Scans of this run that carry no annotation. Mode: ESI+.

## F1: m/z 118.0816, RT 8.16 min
100.0241,14
118.0839,100

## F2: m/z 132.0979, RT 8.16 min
86.0960,73
114.9576,20
116.9698,36
117.9590,17
132.0999,100

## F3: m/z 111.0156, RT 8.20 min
98.9597,69
100.0147,100

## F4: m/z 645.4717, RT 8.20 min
144.1122,72
145.0985,69
153.0007,86
171.0181,92
233.1745,62
291.1214,65
311.8716,56
317.1723,91
335.0496,49
340.8674,50
376.7220,65
379.3889,36
391.3032,65
393.3281,50
405.3125,49
446.7232,42
481.3808,45
538.3187,50
569.3996,46
597.9968,35
601.7835,41
615.1115,55
642.4042,77
642.5564,63
642.9146,35
643.0408,57
643.4240,100
643.5817,59

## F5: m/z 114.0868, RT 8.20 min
113.0697,18
114.0902,100

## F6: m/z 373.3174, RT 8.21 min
117.0937,5
171.8266,5
184.8854,17
188.1541,20
213.1862,14
237.1427,27
262.8376,15
268.2582,33
293.1996,13
293.2785,5
297.2761,100
301.2911,18
306.8922,11
329.8243,18
331.8289,17
355.8191,28
367.1754,17
371.2929,17

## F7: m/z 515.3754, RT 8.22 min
89.0630,7
137.0596,6
150.9660,6
167.1040,6
204.9697,7
297.9012,6
314.2461,6
350.9334,8
371.2762,100
371.3723,6
372.2823,31
373.2848,5
389.2903,4
413.0366,8
445.7537,5
497.3859,21
497.4938,5
498.3958,5
498.7683,2
499.0672,7
502.7469,1

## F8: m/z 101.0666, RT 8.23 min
100.1136,14
101.0723,100
101.3135,7

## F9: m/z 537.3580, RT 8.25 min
116.9848,40
241.8646,70
267.2273,53
282.2803,98
322.8274,44
371.9284,52
386.7545,37
419.1792,22
420.8439,64
422.9521,56
424.8375,58
460.8648,40
534.4263,100

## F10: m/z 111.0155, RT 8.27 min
91.0039,71
94.0370,83
100.0117,82
106.0145,100
109.0152,36

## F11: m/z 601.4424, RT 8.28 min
162.9072,57
226.9701,90
260.1203,100
282.8122,53
342.7672,58
455.1832,44
475.3958,61
598.4899,69

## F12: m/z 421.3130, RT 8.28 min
80.9102,16
98.1063,71
117.0520,74
167.0326,54
233.0039,44
260.8677,60
302.8289,100
339.8572,65
384.7622,24
405.3395,63

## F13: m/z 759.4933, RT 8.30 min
141.0218,55
175.1410,100
205.1913,49
285.8165,38
305.2407,22
389.2587,60
391.2924,36
413.2737,27
437.2290,26
442.7751,44
453.3576,24
484.3730,36
560.8080,31
574.4067,26
575.6377,24
595.3041,34
615.4001,24
617.5403,48
636.7040,30
674.6755,31
679.4489,43
688.4819,25
701.3953,38
709.2106,40
723.6976,34
757.0400,38
757.5043,39
757.9736,61

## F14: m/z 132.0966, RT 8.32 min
100.0112,100
101.0072,75
109.0152,66
110.0703,22
111.0196,62

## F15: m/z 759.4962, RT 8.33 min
129.0879,37
132.9865,56
178.8772,25
184.8825,33
200.1691,31
229.1572,37
302.8874,39
303.2328,29
320.8723,71
322.8755,21
365.1497,48
369.2959,27
406.3268,47
413.2681,46
468.2383,38
473.3324,23
482.3825,32
511.4072,38
548.9667,25
550.3157,38
568.3275,29
664.4362,36
670.7671,28
689.9081,28
696.8454,24
743.0491,28
749.4998,24
757.5310,100

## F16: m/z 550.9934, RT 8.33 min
161.0590,20
166.9422,14
173.1483,16
189.0134,10
221.9402,6
259.0840,3
282.2815,11
292.8352,15
322.9226,14
348.7257,8
390.2767,15
413.2636,100
413.3232,7
414.2756,41
417.0823,7
484.7663,6
527.9869,15
530.0558,16
535.4525,11
535.5359,8
549.3816,6

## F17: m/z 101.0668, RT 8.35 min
91.5048,23
101.0698,100

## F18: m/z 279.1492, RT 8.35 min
149.0203,100
150.0213,37
154.9977,24
277.1801,22

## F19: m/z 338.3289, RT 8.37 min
83.0858,10
95.0842,12
96.1113,11
100.0712,7
109.1011,14
111.0858,10
114.0900,17
114.1103,11
142.1253,10
156.1319,10
163.1465,27
165.1507,11
184.1681,32
184.8893,9
202.9925,8
212.2024,11
219.2080,5
240.2363,11
252.8666,10
254.2449,10
255.2551,10
266.2513,4
297.2861,10
303.3104,14
303.3770,6
321.3138,100
322.3211,36
336.7458,8

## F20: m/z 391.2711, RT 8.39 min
113.1318,21
149.0211,100
150.0265,10
167.0327,33
225.1051,16
243.2102,13
247.2629,19
280.1600,10
317.1946,4
331.1898,14
350.1643,14
352.0910,8
374.8070,27
389.2448,35
389.3519,14

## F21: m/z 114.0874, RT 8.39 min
96.0430,22
101.5121,24
114.0891,100

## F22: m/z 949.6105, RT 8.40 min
83.0855,74
205.1389,36
267.0887,100
281.8914,69
284.9174,93
345.2389,47
348.9055,35
381.1173,81
395.3630,48
431.7701,43
485.1261,49
590.4011,62
665.4549,37
665.6114,64
693.3810,67
722.6300,42
733.4624,56
830.9838,57
841.4871,53
867.5640,47
885.5767,71
892.7040,38
895.3266,47
907.1747,69
912.6004,36
945.6260,48
945.9967,45
946.0378,67

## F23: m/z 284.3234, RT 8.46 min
152.0518,100
158.9667,82
214.9913,64
220.8642,75
222.7663,18
246.9034,67
265.2517,73
279.9078,44
279.9574,20

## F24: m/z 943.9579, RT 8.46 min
146.9857,63
164.0784,55
177.1082,39
243.1501,63
284.8200,100
291.2273,44
301.8094,10
302.8383,45
325.1734,47
345.2119,50
381.1000,60
421.6588,15
426.1794,12
431.1219,20
447.7136,72
481.2785,41
541.2709,55
608.5928,60
655.4939,47
657.2446,41
724.5396,46
743.7811,16
777.4443,59
901.0909,30
926.5967,31
935.6035,45
941.2950,35

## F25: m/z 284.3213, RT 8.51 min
210.8740,100
218.9477,95
238.8754,75
262.8838,83
267.1590,98

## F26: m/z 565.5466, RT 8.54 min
160.9098,21
187.1471,18
217.0852,16
242.8445,16
265.1769,27
281.2937,14
282.2805,72
283.2835,57
284.8372,11
289.2208,18
299.2932,11
309.3342,14
310.3112,100
311.2937,15
336.7967,15
338.0023,12
352.7944,17
399.9113,20
423.2260,17
426.7930,13
446.7219,14
460.6897,10
462.7511,15
498.3926,17
506.4041,15
519.0640,9
547.8184,16
557.9669,12

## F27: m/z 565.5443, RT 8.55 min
136.0687,12
281.2971,44
282.2806,71
282.7628,8
282.9426,4
283.2798,26
285.0687,14
299.3026,38
309.3222,17
310.3096,100
311.3119,29
327.3330,10
327.3658,15
344.7441,11
353.7974,9
358.9768,15
397.7574,7
406.9920,5
432.7567,8
438.1647,13
455.1133,7
469.6983,6
511.1759,10
547.5342,9
563.6434,3

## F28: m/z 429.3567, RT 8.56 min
134.1061,41
159.1266,35
174.0969,11
175.1082,67
199.1299,15
211.1571,68
235.2353,63
252.9458,16
264.0725,41
265.1414,46
267.9728,28
286.2575,84
298.2782,64
325.3972,100
325.9385,89
381.9949,48
384.7986,58
393.3387,49
401.1875,36
411.3553,71

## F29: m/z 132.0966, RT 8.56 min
86.0943,84
111.0195,100

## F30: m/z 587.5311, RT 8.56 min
177.1266,85
219.0086,54
260.1795,84
272.9719,34
286.8277,100
331.1451,100
345.0798,20
394.8822,76
404.7560,54
411.4390,73
445.1306,80
470.3368,59
530.3627,60
583.3793,32
585.6520,73

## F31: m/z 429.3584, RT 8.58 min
93.0685,19
176.1443,51
197.1364,90
208.9214,100
243.1758,50
253.2146,77
273.2563,80
286.1088,97
303.2970,85
324.3256,62
370.9223,58
380.2763,74
395.3522,36
411.3691,54
412.3561,62
420.7455,19

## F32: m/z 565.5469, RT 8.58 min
173.1515,6
281.2957,20
282.2793,100
283.2843,36
284.2913,13
299.3045,37
300.3058,8
309.3265,33
310.3102,84
311.3257,12
313.3182,7
327.3370,20
381.4210,2
518.1725,9
528.7476,4
547.4978,2
552.5840,4
562.5041,5

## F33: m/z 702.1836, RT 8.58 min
99.0766,17
117.0890,10
155.1813,10
165.0742,10
167.0519,11
184.8881,10
223.0626,32
225.0369,11
266.1649,11
287.1049,9
297.0775,21
299.0658,11
300.0692,13
301.0654,10
305.0233,22
324.9836,10
341.0163,18
355.0698,42
356.0679,41
359.0168,18
360.0263,15
371.0998,100
372.1051,17
405.3639,10
429.0809,38
445.1197,32
446.1310,15
519.1379,11

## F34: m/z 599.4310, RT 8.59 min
87.1021,19
229.2007,18
239.1464,95
242.9273,60
281.2174,63
309.1704,98
311.2940,65
324.3006,72
344.8300,65
418.7809,83
494.3021,66
518.8285,62
582.4642,71
597.3329,100
597.4172,63

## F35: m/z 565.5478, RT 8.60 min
107.0309,5
120.9846,3
171.1191,4
233.1040,5
281.3007,4
282.0053,2
282.2771,100
283.2793,20
284.2817,5
299.3069,19
300.3026,8
309.3290,14
310.3110,56
311.3068,17
327.3376,15
328.3367,1
362.8513,4
385.8552,1
476.7409,3
498.7804,4
517.7413,2
529.8396,4
547.5505,1
550.4842,4
562.4511,5
563.2138,3
563.3415,2

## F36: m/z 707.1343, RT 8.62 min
191.9086,30
240.9954,47
244.8519,100
247.1609,68
273.0326,13
278.8218,57
284.8142,35
357.0656,53
359.0220,42
372.2735,46
373.0996,47
397.9905,36
409.3397,8
429.1483,44
430.0966,54
430.1624,11
444.7708,36
538.3292,36
562.4001,37
631.6323,64
687.4647,65
698.6596,14
705.4774,44

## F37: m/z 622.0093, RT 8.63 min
95.0144,56
209.0528,54
229.9247,66
231.9068,72
250.9198,75
267.9372,70
270.0715,57
284.7760,56
285.8159,66
289.9312,55
290.0101,73
290.9228,55
305.1695,66
309.9515,61
329.9543,57
349.9724,79
352.9457,60
391.9688,48
408.7381,49
412.0107,52
414.9611,46
418.9865,74
437.7685,52
477.9958,100
478.9675,57
540.0164,77
589.3918,86
619.5078,52

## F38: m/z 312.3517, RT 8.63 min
107.9651,94
184.8906,100
251.2751,76
254.1387,88
277.8725,98
308.1483,21

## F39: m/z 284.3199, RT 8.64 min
127.1506,33
139.1542,59
240.1492,25
243.1137,50
243.8767,26
244.8484,38
245.8457,44
261.8974,100
268.8344,40
279.9038,45
281.8976,33

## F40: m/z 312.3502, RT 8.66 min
186.0644,94
195.0993,78
246.2667,44
310.3480,100

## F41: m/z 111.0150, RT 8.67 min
110.0164,42
110.0722,100
111.0662,54
111.0905,32
111.1311,4

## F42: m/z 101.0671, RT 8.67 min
78.7306,7
101.0690,100

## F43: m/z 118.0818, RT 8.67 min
118.0871,100
118.1062,24

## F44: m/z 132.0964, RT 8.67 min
86.0956,100
99.9893,7
109.0156,6
111.0209,59
127.9536,29

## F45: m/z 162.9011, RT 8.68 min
94.0620,63
114.9551,41
116.9633,100
122.0666,43
135.0889,73

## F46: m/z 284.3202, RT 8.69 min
76.0834,7
148.9693,34
149.1153,10
157.1174,44
173.1189,40
185.8737,24
192.8774,33
210.0886,45
227.1497,32
233.9037,52
242.2406,29
247.2368,32
256.8882,45
261.8936,100
263.8863,9
269.1563,23
269.2168,29
279.9072,24
282.3074,6

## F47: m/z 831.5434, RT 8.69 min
106.0356,88
176.9237,100
268.8825,59
284.8163,94
339.9016,90
344.7509,69
346.7874,85
372.9926,75
408.2973,59
429.3401,48
447.9630,57
505.3126,68
523.1882,90
544.8533,73
575.7647,48
592.9684,53
603.3367,56
629.4290,100
631.4088,56
631.4298,64
729.4955,80
748.5106,53
750.3424,44
767.5729,54
774.4421,46
782.6295,85
829.8032,60
829.9669,45

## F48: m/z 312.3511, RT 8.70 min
133.9785,75
172.0884,61
175.0362,100
188.9184,73
233.1461,32
310.2064,68

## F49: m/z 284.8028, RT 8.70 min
133.9762,84
163.0942,100
210.9008,43
215.8860,66
240.9190,94
246.8996,88
261.8931,68
262.0350,95
271.9218,61

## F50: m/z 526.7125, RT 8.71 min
93.0691,30
131.1115,33
182.1540,6
190.9005,100
191.1612,8
191.9011,24
192.0150,5
208.8895,17
208.9165,60
216.9241,23
303.9492,13
312.2728,20
324.7952,18
327.1619,15
342.7808,20
343.7737,17
344.7688,32
384.7405,20
412.7687,17
416.7726,19
523.5132,26

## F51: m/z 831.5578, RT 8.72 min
173.1511,38
175.0850,37
216.9216,27
242.8485,41
243.1741,53
265.0570,39
342.8810,44
360.9597,34
408.8410,22
446.2308,37
475.8246,43
484.7066,45
493.3388,12
494.3588,100
517.4653,23
602.6373,29
608.2969,32
615.4683,26
631.4258,28
654.7298,27
659.7515,36
672.5685,28
780.8625,44
820.9565,26
829.6198,10

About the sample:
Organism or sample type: Homo sapiens
Instrument: maXis
Study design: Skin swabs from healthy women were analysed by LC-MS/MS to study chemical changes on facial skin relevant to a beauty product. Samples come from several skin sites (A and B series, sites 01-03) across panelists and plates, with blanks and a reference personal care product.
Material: facial skin swab
Extract: ethanol-water 1:1
Clinical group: healthy
Method: C18 reverse phase, ESI positive, maXis
Data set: Shiseido skin samples
Tags: skin, beauty products
Accession: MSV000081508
